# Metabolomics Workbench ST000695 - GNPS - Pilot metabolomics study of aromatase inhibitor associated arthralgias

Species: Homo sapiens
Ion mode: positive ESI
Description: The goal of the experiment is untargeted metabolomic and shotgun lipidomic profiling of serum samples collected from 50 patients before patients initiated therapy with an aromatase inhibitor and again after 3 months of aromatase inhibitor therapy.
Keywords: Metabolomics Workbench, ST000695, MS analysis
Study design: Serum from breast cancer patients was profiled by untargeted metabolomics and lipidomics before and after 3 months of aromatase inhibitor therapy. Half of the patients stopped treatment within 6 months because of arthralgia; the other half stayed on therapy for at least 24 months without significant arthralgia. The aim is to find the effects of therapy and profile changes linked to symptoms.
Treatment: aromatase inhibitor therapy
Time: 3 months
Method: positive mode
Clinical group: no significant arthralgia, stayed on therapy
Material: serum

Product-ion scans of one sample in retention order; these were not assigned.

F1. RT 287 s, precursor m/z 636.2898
strong (>30%): 621.3024
medium (5-30%): 565.2507 509.1667 219.1745

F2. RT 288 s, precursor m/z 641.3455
strong (>30%): 624.3166
medium (5-30%): 641.3434 568.2527 512.1919 511.1888
weak (<5%): 623.3123 567.2502

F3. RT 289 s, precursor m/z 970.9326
strong (>30%): 621.3068
medium (5-30%): 970.9287 950.4343 683.2344 683.2162 660.8943 660.3888 638.3354 565.2408 509.1716

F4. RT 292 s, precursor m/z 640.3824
strong (>30%): 623.3136
medium (5-30%): 622.3115 567.2530 566.2496 511.1906 510.1878 455.1279
weak (<5%): 454.1248 336.1803

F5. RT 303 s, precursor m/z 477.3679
strong (>30%): 477.3655 59.0628
medium (5-30%): 417.2997 417.1989 363.3033 315.1587 314.2762 195.0358
weak (<5%): 365.1888 223.0531

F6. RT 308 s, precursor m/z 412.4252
strong (>30%): 412.4258 395.2645 59.0630
medium (5-30%): 395.2193 367.2691 293.0031 232.9834 217.0195 100.1141 87.0444

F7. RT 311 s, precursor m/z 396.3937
strong (>30%): 396.3921 379.2066 149.0238 59.0630
medium (5-30%): 379.2320 351.2391 249.0766 113.1344 101.0609 71.0856

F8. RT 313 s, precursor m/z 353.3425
strong (>30%): 293.0081 250.9997 232.9856 69.0747
medium (5-30%): 232.9985 195.0315 148.8908 146.8737

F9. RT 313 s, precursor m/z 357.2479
strong (>30%): 357.2517 348.2448 340.3586
medium (5-30%): 340.3763 236.2355 222.0226 162.9479
weak (<5%): 216.9695 180.9829 180.9544

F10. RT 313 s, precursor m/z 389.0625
strong (>30%): 195.0363
medium (5-30%): 389.0627 371.0542 116.9688
weak (<5%): 134.9782

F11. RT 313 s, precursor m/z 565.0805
strong (>30%): 371.0547 195.0364
medium (5-30%): 565.0784 353.0423 329.0074
weak (<5%): 310.9961 116.9705

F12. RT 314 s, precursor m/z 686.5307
strong (>30%): 686.5231 675.5430 638.4490 184.0741
medium (5-30%): 676.5684 514.4526

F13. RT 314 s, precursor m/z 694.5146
strong (>30%): 694.5157
medium (5-30%): 664.9728 579.5266 492.4779 474.4658
weak (<5%): 664.9937 624.1772 514.4678 280.2600 184.0766

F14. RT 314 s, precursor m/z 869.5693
strong (>30%): 675.5421
medium (5-30%): 869.5693 184.0738

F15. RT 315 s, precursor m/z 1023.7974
strong (>30%): 1023.8031 697.5126 675.5416 638.4456 519.5065 184.0737
medium (5-30%): 1005.7086 697.5349 638.4736 514.4598

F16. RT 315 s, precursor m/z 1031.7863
strong (>30%): 1031.7832
medium (5-30%): 698.5264 694.5103
weak (<5%): 837.5078 751.5863 713.5133 698.5429 697.5371 697.5253 675.5309

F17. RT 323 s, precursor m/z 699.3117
strong (>30%): 697.5026 675.5471 639.4460 638.4418 184.0855
medium (5-30%): 184.0654

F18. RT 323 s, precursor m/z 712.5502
strong (>30%): 701.5540 664.4661 184.0741
medium (5-30%): 540.4754 500.4742
weak (<5%): 702.5447 664.4374 664.4173 540.4987 518.4769

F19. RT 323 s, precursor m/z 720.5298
strong (>30%): 720.5344
medium (5-30%): 690.9966 621.3413 184.0741
weak (<5%): 680.4302 650.4205 518.4990 500.4930 500.4789 280.2574

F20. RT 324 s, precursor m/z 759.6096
strong (>30%): 701.5571
medium (5-30%): 184.0734

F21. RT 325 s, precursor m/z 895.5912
strong (>30%): 701.5552
medium (5-30%): 895.5792 184.0723

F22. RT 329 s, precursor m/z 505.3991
strong (>30%): 505.3970 59.0634
medium (5-30%): 444.9690
weak (<5%): 463.3855 195.0331

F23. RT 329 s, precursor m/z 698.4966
strong (>30%): 698.4946
medium (5-30%): 653.4370 119.0865
weak (<5%): 696.2959 533.3387 519.3618 515.4579 515.3697 385.2963 385.2808

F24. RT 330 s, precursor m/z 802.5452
strong (>30%): 740.5037 184.0740
medium (5-30%): 784.6304 784.5794 743.4718 619.4587 617.4572
weak (<5%): 723.5291 664.4785 185.0723

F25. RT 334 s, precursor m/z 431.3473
strong (>30%): 237.0845 195.0346
medium (5-30%): 413.3503 189.1261 181.0881 167.0680 166.0924 165.0908 134.9769 116.9663

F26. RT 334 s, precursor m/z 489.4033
strong (>30%): 489.4070 195.0416 59.0636
medium (5-30%): 431.3450 295.1399 237.0856
weak (<5%): 472.4089

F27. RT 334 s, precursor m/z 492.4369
strong (>30%): 475.2943 447.3462 429.3740 419.2343 363.1686 307.1113
medium (5-30%): 462.2690 419.2165 251.0475 141.1660

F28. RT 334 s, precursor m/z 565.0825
strong (>30%): 371.0534
medium (5-30%): 565.0822 329.0082 310.9946 195.0353

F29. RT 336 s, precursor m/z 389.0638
strong (>30%): 195.0360
medium (5-30%): 371.0564 116.9680
weak (<5%): 389.0671 134.9789

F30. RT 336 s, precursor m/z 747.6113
strong (>30%): 747.6015 689.5571 184.0725

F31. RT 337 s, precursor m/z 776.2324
strong (>30%): 776.2291 717.4525 593.4513 445.1204 371.0986 355.0717 281.0542 184.0728
medium (5-30%): 717.4265 429.0873

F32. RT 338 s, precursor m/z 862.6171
strong (>30%): 804.5544
medium (5-30%): 862.6284 184.0745
weak (<5%): 845.4927 844.5741 585.5372

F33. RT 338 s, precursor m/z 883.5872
strong (>30%): 689.5597
medium (5-30%): 883.5845 184.0739

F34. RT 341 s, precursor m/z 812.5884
strong (>30%): 754.5350
medium (5-30%): 812.5959 184.0729

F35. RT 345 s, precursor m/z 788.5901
strong (>30%): 730.5384
medium (5-30%): 788.5920 184.0738

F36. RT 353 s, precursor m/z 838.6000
strong (>30%): 780.5526
medium (5-30%): 838.6063 184.0734

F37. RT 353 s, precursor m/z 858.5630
strong (>30%): 858.5513 800.5908 800.5611 673.4760
medium (5-30%): 780.5607 761.5469 262.0570 184.0703 59.0616

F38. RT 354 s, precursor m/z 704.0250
strong (>30%): 184.0728
medium (5-30%): 125.0001
weak (<5%): 685.5618 185.0757 86.0979

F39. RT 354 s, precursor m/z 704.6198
strong (>30%): 185.0760 184.0729
medium (5-30%): 702.3135 686.5642 124.9999

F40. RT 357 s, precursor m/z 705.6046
strong (>30%): 185.0763 184.0734
medium (5-30%): 186.0776
weak (<5%): 687.5669

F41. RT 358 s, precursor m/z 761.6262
strong (>30%): 703.5739
medium (5-30%): 761.6243 184.0734

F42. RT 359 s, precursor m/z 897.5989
strong (>30%): 703.5732
medium (5-30%): 897.5989 184.0732

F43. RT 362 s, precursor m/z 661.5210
strong (>30%): 661.5213 520.5062 502.4981
medium (5-30%): 643.5090 280.2682 264.2693
weak (<5%): 600.4770

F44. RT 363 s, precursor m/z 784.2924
strong (>30%): 184.0748
medium (5-30%): 186.0790 185.0777
weak (<5%): 782.5634 782.0536

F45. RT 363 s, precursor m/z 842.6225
strong (>30%): 842.6176 784.5739
medium (5-30%): 783.5742 184.0744

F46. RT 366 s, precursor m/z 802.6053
strong (>30%): 744.5496
medium (5-30%): 743.4604 619.4682 219.1750 184.0732
weak (<5%): 220.1783

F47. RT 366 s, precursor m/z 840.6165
strong (>30%): 782.5677
medium (5-30%): 840.6179 184.0734

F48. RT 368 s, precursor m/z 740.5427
strong (>30%): 740.5389 599.4994
medium (5-30%): 184.0727

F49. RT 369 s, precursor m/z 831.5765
strong (>30%): 831.5674
medium (5-30%): 184.0731
weak (<5%): 773.5923 772.5007 772.4706 771.4921 732.5536 648.4833 647.4937 185.0772

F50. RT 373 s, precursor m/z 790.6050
strong (>30%): 732.5507
medium (5-30%): 369.3513 184.0731
weak (<5%): 756.5473

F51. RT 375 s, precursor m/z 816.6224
strong (>30%): 809.5803 808.5776 807.5714 806.5662 758.5706 184.0740
medium (5-30%): 783.5709 782.5666

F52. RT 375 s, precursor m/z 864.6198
strong (>30%): 806.5696
medium (5-30%): 864.6210 184.0743

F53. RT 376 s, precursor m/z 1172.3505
strong (>30%): 1172.3340 806.5699 804.5535 782.5662 780.5447 758.5676
medium (5-30%): 805.5452 783.5701 770.5712 184.0739

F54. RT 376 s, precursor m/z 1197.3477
strong (>30%): 806.5662 782.5670
medium (5-30%): 1197.3455 807.5654 805.5471 804.5458 795.5690 794.5657 783.5699 184.0736

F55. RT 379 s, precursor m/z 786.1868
strong (>30%): 186.0775 185.0758 184.0724
medium (5-30%): 782.5692
weak (<5%): 187.0798 125.0008

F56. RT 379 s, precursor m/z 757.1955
strong (>30%): 184.0738
medium (5-30%): 739.6117 185.0763
weak (<5%): 575.5036

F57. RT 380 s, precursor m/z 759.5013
strong (>30%): 185.0763 184.0736
medium (5-30%): 757.1371 184.9626 125.0006
weak (<5%): 497.3426 496.3401 86.0982

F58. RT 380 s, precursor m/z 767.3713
strong (>30%): 759.5729 758.5676
medium (5-30%): 184.0737

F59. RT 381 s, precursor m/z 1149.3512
strong (>30%): 782.5691 758.5692
medium (5-30%): 783.5755 759.5732 184.0737
weak (<5%): 781.5498 780.5522

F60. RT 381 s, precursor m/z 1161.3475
strong (>30%): 782.5671 758.5668
medium (5-30%): 1161.3392 806.5635 783.5714 781.5571 780.5491 759.5738 184.0732
weak (<5%): 805.5413

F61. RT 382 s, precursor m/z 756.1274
strong (>30%): 184.0736
weak (<5%): 125.0051

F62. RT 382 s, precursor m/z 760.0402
strong (>30%): 184.0729
medium (5-30%): 185.0762 125.0002
weak (<5%): 757.1281 86.0980

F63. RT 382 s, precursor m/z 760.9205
strong (>30%): 185.0760 184.0729
medium (5-30%): 758.1309 186.0777 125.0002

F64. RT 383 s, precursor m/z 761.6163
strong (>30%): 186.0780 185.0766 184.0735
medium (5-30%): 187.0798
weak (<5%): 759.1334

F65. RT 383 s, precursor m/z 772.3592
strong (>30%): 759.5790 583.5441 184.0731
medium (5-30%): 761.5744 760.5758 758.5627 582.5386 581.5419 385.2751 185.0780

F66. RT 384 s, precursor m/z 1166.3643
strong (>30%): 782.5688 758.5684
medium (5-30%): 783.5688 759.5712 184.0733

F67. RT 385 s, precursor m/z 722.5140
strong (>30%): 722.5042
medium (5-30%): 581.4916 364.2586 359.2578 184.0726
weak (<5%): 704.5016 482.2652 361.2727 279.2697 185.0761

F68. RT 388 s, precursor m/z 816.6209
strong (>30%): 758.5685
medium (5-30%): 816.6106 808.5826 184.0735

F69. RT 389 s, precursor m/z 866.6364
strong (>30%): 808.5828
medium (5-30%): 866.6328 184.0731

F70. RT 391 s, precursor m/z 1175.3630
strong (>30%): 808.5821 784.5809 758.5655
medium (5-30%): 809.5886 785.5859 782.5654 759.5684 747.5699 746.5673 184.0725

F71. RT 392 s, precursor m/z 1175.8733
strong (>30%): 785.5841 784.5830 758.5649
medium (5-30%): 809.5858 808.5819 782.5680 759.5690 184.0731
weak (<5%): 786.5873 783.5679

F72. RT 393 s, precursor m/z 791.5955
strong (>30%): 650.5198 184.0728
medium (5-30%): 784.5800 782.5621 758.5650 649.5192 185.0762

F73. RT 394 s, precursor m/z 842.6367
strong (>30%): 784.5810
medium (5-30%): 842.6333 184.0726

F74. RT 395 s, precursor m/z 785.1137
strong (>30%): 184.0728
medium (5-30%): 185.0757 125.0001
weak (<5%): 783.0565 782.0602 86.0979

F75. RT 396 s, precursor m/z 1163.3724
strong (>30%): 784.5814 758.5643
medium (5-30%): 785.5800 759.5677 184.0724
weak (<5%): 808.5795 732.6036 731.6022

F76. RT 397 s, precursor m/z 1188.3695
strong (>30%): 808.5822 784.5831
medium (5-30%): 809.5869 807.5658 806.5620 786.5877 785.5851 773.5872 772.5816 184.0728

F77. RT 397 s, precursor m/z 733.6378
strong (>30%): 184.0730
medium (5-30%): 186.0773 185.0760
weak (<5%): 715.5989

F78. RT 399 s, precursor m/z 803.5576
strong (>30%): 803.5590
medium (5-30%): 797.5793 785.5834 784.5836 758.5549 745.5836 744.5801 184.0727
weak (<5%): 763.4578 504.3466

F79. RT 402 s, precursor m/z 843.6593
strong (>30%): 785.5843
medium (5-30%): 784.5803 184.0726

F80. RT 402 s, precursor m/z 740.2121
strong (>30%): 599.5068
medium (5-30%): 681.4799 599.4677 313.2672 250.2567 184.0760
weak (<5%): 557.4865

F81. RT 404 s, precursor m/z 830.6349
strong (>30%): 772.5826
medium (5-30%): 184.0729
weak (<5%): 771.4882 647.4957

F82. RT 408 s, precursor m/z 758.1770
strong (>30%): 184.0732
weak (<5%): 185.0764

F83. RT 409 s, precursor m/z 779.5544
strong (>30%): 779.5596
medium (5-30%): 761.5840 760.5805 720.5287 504.3445 478.3282 184.0723
weak (<5%): 739.4619 651.4348 577.5170

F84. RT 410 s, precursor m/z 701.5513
strong (>30%): 560.5125 365.2632 364.2600 338.2761 337.2735
medium (5-30%): 683.5189 461.2819
weak (<5%): 460.2717 266.2822 184.0729

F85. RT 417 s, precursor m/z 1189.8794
strong (>30%): 810.5966 808.5792 787.6021 786.5961 760.5798
medium (5-30%): 1189.8861 811.5983 782.5596 771.6021 184.0727

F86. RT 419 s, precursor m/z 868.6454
strong (>30%): 810.5995
medium (5-30%): 868.6541 184.0732

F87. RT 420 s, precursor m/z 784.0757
strong (>30%): 184.0725
weak (<5%): 763.5860 762.5856 761.5839 185.0748

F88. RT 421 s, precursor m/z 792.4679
strong (>30%): 651.5319 184.0723
weak (<5%): 786.5977

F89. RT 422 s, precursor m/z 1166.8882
strong (>30%): 787.6002 786.5928 760.5813
medium (5-30%): 788.5994 761.5841 184.0722

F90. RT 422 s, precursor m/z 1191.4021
strong (>30%): 810.5961 786.5970
medium (5-30%): 1191.3857 811.5971 809.5812 808.5800 787.5989 184.0729

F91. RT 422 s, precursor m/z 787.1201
strong (>30%): 184.0725
medium (5-30%): 185.0755 125.0000
weak (<5%): 785.0672 784.0668 86.0978

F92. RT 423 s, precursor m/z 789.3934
strong (>30%): 185.0759 184.0730
medium (5-30%): 786.5939 774.6000 186.0771
weak (<5%): 787.5987

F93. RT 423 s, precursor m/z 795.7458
strong (>30%): 787.6000 786.5966
medium (5-30%): 788.6017 184.0730
weak (<5%): 185.0762

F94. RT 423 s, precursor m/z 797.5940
strong (>30%): 786.5971 184.0731
medium (5-30%): 789.6061 788.6055 787.5979 749.5051 625.5131 185.0755
weak (<5%): 790.6091

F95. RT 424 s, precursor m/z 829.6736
strong (>30%): 829.6721
medium (5-30%): 771.6037 184.0727
weak (<5%): 811.6664 810.6110 787.5994 786.6000 770.6150 185.0717

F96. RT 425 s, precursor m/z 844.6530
strong (>30%): 786.5965
medium (5-30%): 844.6497 184.0729

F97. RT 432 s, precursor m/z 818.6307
strong (>30%): 760.5814 184.0727
medium (5-30%): 812.6159 759.5351

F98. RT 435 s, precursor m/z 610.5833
strong (>30%): 610.5871
medium (5-30%): 575.4923 59.0631
weak (<5%): 608.6463 534.5221 338.2720 313.2607 312.2621 311.2599 264.2680

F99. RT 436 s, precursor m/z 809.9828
strong (>30%): 184.0736
medium (5-30%): 807.6378 788.6080 787.5963 785.6541 750.5112 626.5234
weak (<5%): 781.6306 750.5461 185.0770

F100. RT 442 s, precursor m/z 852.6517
strong (>30%): 794.6031
medium (5-30%): 184.0727

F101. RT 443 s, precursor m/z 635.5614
strong (>30%): 618.5154 600.5051 338.2764
medium (5-30%): 337.2713
weak (<5%): 340.2911 339.2853 336.2603

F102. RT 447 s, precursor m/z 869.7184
strong (>30%): 811.6644
medium (5-30%): 869.7166 184.0731

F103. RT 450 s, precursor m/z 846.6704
strong (>30%): 788.6124
medium (5-30%): 846.6590 184.0731

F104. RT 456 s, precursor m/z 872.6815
strong (>30%): 814.6284
medium (5-30%): 184.0730

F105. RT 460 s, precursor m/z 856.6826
strong (>30%): 798.6318
medium (5-30%): 796.6351 184.0733

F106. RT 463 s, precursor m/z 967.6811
strong (>30%): 967.6700 773.6470
medium (5-30%): 184.0741
weak (<5%): 772.6180

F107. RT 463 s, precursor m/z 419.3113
strong (>30%): 419.3099
medium (5-30%): 410.3089 314.9897 293.1681 262.2478 180.9579 149.0222 127.1471
weak (<5%): 85.1037 71.0874

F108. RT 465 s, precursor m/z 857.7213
strong (>30%): 799.6639 195.0357
medium (5-30%): 184.0732

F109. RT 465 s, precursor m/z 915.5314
strong (>30%): 721.5037
medium (5-30%): 915.5442 857.4723 253.0886 195.0354
weak (<5%): 855.5826

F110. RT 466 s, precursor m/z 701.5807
strong (>30%): 701.5746
medium (5-30%): 184.0735 59.0643

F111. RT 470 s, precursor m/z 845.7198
strong (>30%): 787.6652
medium (5-30%): 845.7192 184.0733

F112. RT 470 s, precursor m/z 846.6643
strong (>30%): 788.6655
medium (5-30%): 787.6622 184.0736
weak (<5%): 788.5861

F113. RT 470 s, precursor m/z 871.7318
strong (>30%): 813.6810
medium (5-30%): 871.7302 184.0732

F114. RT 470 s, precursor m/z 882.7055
strong (>30%): 824.6478
medium (5-30%): 882.7053 184.0730

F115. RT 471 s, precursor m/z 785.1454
strong (>30%): 184.0735
medium (5-30%): 782.5552 726.4951 185.0772 124.9997
weak (<5%): 766.6747 760.5981 759.6413

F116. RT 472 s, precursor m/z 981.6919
strong (>30%): 787.6656
medium (5-30%): 981.6945 184.0732

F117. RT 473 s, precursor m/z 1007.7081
strong (>30%): 813.6807
medium (5-30%): 1007.7085 184.0728

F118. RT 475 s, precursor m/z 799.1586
strong (>30%): 788.6671 787.6663 184.0723
medium (5-30%): 799.1574 751.5735 750.5725 626.5814 411.0466 217.0182
weak (<5%): 605.0765
